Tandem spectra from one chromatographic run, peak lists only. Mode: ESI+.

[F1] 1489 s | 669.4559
669.4565 10000 / 666.9581 79 / 310.2842 60 / 309.2795 141 / 307.2643 137

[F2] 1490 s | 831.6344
831.6333 10000

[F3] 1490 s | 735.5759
735.5764 10000 / 670.4584 735 / 669.9587 2078 / 669.4566 2773 / 665.9551 230 / 647.9459 272 / 647.4438 418

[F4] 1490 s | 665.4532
665.4535 10000 / 663.4653 251 / 310.2823 268 / 309.2793 1339 / 308.2684 184 / 307.2642 833 / 255.2323 312 / 95.0862 170

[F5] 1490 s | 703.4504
701.5290 307 / 670.9607 944 / 670.4597 2964 / 669.9580 8223 / 669.4565 10000 / 647.9437 244

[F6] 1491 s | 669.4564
669.4567 10000 / 666.9569 56 / 310.2838 57 / 309.2792 151 / 307.2642 124

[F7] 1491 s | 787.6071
787.6075 10000 / 669.9584 342 / 669.4559 556

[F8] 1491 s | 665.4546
665.4543 10000 / 663.4656 214 / 310.2820 303 / 309.2799 1556 / 307.2643 842 / 255.2329 214

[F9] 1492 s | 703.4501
701.5255 268 / 671.4647 352 / 670.9613 946 / 670.4591 3306 / 669.9579 8672 / 669.4568 10000

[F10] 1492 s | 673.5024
673.5024 8926 / 671.9658 844 / 671.4634 3105 / 670.9603 10000 / 670.4628 479 / 362.2386 343 / 361.2362 1932 / 265.9633 590

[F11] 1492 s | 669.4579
669.4570 10000 / 666.9599 69 / 309.2801 187 / 307.2642 158

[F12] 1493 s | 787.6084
787.6080 10000 / 669.9578 190 / 669.4566 232 / 236.1503 59

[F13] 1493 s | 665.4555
665.4540 10000 / 663.4668 456 / 310.2844 347 / 309.2799 1816 / 308.2677 304 / 307.2641 1078 / 255.2325 216 / 67.0540 274

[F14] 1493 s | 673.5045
673.5033 10000 / 671.9645 864 / 671.4623 2937 / 670.9615 8096 / 670.4596 434 / 361.2360 2301 / 226.9517 435

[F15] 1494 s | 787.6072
787.6075 10000 / 669.4552 102

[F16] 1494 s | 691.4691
691.4695 10000 / 656.9531 249 / 656.4487 370 / 309.2812 164 / 307.2646 140

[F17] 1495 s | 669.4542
669.4570 10000 / 309.2810 115 / 307.2632 79

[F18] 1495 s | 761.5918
761.5917 10000 / 691.9693 540 / 691.4695 600 / 657.5043 285

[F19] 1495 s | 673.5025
673.5029 10000 / 671.9647 582 / 671.4623 1583 / 670.9622 4355 / 361.2360 1832 / 265.9636 514 / 226.9524 442

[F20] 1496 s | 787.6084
787.6086 10000

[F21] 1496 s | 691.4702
691.4701 10000 / 688.9719 70 / 656.4478 68 / 309.2801 133 / 307.2651 113 / 81.0699 54

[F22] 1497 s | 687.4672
687.4679 10000 / 310.2845 630 / 309.2807 2734 / 308.2676 628 / 307.2646 2402 / 255.2322 380 / 95.0859 354

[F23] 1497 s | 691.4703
691.4703 10000 / 310.2846 91 / 309.2801 211 / 307.2652 126

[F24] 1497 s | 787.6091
787.6089 10000

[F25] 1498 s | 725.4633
693.4747 346 / 692.9765 1224 / 692.4745 3945 / 691.9719 7036 / 691.4706 10000

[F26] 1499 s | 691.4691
691.4697 10000 / 688.9708 64 / 310.2848 54 / 309.2799 211 / 307.2644 229

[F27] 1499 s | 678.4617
678.4625 10000 / 676.4668 511

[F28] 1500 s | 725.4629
693.4761 394 / 692.9747 1163 / 692.4736 3372 / 691.9717 7534 / 691.4698 10000

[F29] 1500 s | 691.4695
691.4709 10000 / 688.9711 75 / 310.2838 78 / 309.2795 234 / 307.2641 168 / 81.0703 51

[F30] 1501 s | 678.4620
678.4612 10000 / 676.4653 294 / 283.2641 270

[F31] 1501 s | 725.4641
693.4743 414 / 692.9711 1235 / 692.4716 3291 / 691.9703 8823 / 691.4688 10000

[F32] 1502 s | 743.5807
743.5806 10000 / 713.4839 150 / 692.4742 297 / 691.9699 444 / 691.4692 748 / 678.4585 163

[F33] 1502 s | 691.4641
691.4692 10000 / 688.9731 130 / 309.2791 224 / 308.2675 59 / 307.2635 118

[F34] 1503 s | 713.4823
713.4822 10000 / 678.4609 240 / 309.2803 146 / 307.2652 171

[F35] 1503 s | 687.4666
687.4680 10000 / 310.2809 311 / 309.2790 1476 / 307.2645 1137 / 255.2329 407

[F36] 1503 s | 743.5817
743.5812 10000 / 713.9851 77 / 713.4806 105 / 691.9735 112 / 691.4695 143

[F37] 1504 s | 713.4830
713.4830 10000 / 678.4649 75 / 309.2805 186

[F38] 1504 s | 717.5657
717.5652 10000 / 715.9896 468 / 715.4879 1733 / 714.9877 4272

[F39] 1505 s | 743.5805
743.5811 10000 / 713.9836 162 / 713.4833 275

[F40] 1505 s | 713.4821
713.4824 10000 / 310.2826 71 / 309.2792 190 / 307.2642 174

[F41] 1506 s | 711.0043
709.4811 10000 / 708.9662 834 / 310.2833 2001 / 309.2800 7744 / 308.2685 1550 / 307.2642 7339

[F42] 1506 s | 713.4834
713.4826 10000 / 310.2827 74 / 309.2793 267 / 308.2681 63 / 307.2646 235

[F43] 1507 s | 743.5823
743.5806 10000 / 713.9841 156 / 713.4817 668 / 709.4783 89

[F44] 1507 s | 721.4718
721.4710 10000 / 719.5722 501

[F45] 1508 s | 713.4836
713.4821 10000 / 710.9849 67 / 310.2837 92 / 309.2793 367 / 307.2643 258

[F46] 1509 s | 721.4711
721.9708 10000 / 721.4711 8882 / 720.9940 1464 / 720.4913 1865

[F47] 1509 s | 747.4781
745.5873 1970 / 744.5852 911 / 714.9877 1439 / 714.4858 3560 / 713.9857 8691 / 713.4828 10000

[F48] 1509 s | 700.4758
700.4757 10000 / 283.2643 256 / 129.9875 291

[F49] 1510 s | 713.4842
713.4830 10000 / 711.4874 54 / 710.9869 108 / 310.2838 76 / 309.2798 330 / 308.2683 65 / 307.2643 230

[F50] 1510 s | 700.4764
700.4753 10000 / 129.9883 298

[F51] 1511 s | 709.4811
709.4810 10000 / 707.4935 367 / 310.2845 314 / 309.2806 1384 / 307.2647 807 / 255.2340 232

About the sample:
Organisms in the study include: Alphaproteobacteria, Gammaproteobacteria, Epsilonproteobacteria, Rubrobacteridae
MS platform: maXis
Study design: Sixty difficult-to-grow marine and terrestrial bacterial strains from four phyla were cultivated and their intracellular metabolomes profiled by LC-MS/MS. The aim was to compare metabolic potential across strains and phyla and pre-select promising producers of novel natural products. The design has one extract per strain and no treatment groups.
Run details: extract: acetone extract of biomass; material: bacterial cells; method: C18 reversed phase, positive ESI, maXis QToF
Project: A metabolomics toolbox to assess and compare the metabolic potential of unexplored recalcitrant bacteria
